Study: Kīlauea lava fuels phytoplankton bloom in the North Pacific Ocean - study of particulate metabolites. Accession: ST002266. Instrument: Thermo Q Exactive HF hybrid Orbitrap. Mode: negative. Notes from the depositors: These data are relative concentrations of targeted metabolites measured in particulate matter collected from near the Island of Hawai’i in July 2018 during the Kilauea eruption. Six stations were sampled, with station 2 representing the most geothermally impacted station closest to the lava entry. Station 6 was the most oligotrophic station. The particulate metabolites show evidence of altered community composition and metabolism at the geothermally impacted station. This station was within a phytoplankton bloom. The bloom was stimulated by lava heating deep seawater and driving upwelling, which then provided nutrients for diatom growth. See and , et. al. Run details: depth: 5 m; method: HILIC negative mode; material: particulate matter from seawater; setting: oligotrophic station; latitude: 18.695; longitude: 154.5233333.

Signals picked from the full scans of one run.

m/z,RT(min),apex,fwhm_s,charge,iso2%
94.979,11.68,5.6e6,100,-,-
132.983,11.68,1.1e6,41,-,-
76.969,11.68,1.1e6,25,-,-
61.987,11.69,1.2e6,5,-,-
106.040,11.73,4.2e5,4,-,-
60.983,11.77,4.0e5,9,-,-
76.969,11.82,9.6e5,19,-,-
165.019,11.82,4.8e5,15,-,-
132.983,11.89,1.3e6,13,-,-
123.901,11.89,6.8e5,61,-,-
61.001,11.96,4.7e5,42,-,-
60.983,11.99,4.6e5,10,-,-
165.019,12.09,1.1e6,10,1,-
60.983,12.09,4.9e5,23,-,-
121.028,12.12,4.3e5,11,-,-
78.918,12.16,1.8e6,6,-,-
351.041,12.17,1.7e6,14,1,-
115.003,12.20,1.2e6,8,1,-
71.013,12.20,5.2e5,8,-,-
132.867,12.22,6.9e5,68,-,-
106.040,12.25,5.0e5,6,-,-
90.970,12.31,1.7e6,55,-,-
78.918,12.34,1.9e6,22,-,-
146.045,12.37,3.9e6,7,1,-
92.959,12.37,1.1e6,9,-,-
102.055,12.37,5.5e5,7,-,-
186.025,12.37,5.5e5,7,-,-
128.034,12.37,5.0e5,8,-,-
317.055,12.39,1.2e6,7,-,-
353.150,12.48,3.2e6,10,-,-
389.126,12.48,9.7e5,9,-,-
352.146,12.48,4.3e5,10,-,-
96.969,12.49,1.5e6,13,-,-
106.040,12.49,1.2e6,6,-,-
134.981,12.51,4.6e5,71,-,-
132.029,12.68,7.8e5,7,-,-
62.996,12.71,3.5e6,108,-,-
78.918,12.71,1.7e6,12,-,-
60.983,12.71,4.7e5,7,-,-
90.970,12.74,1.9e6,25,-,-
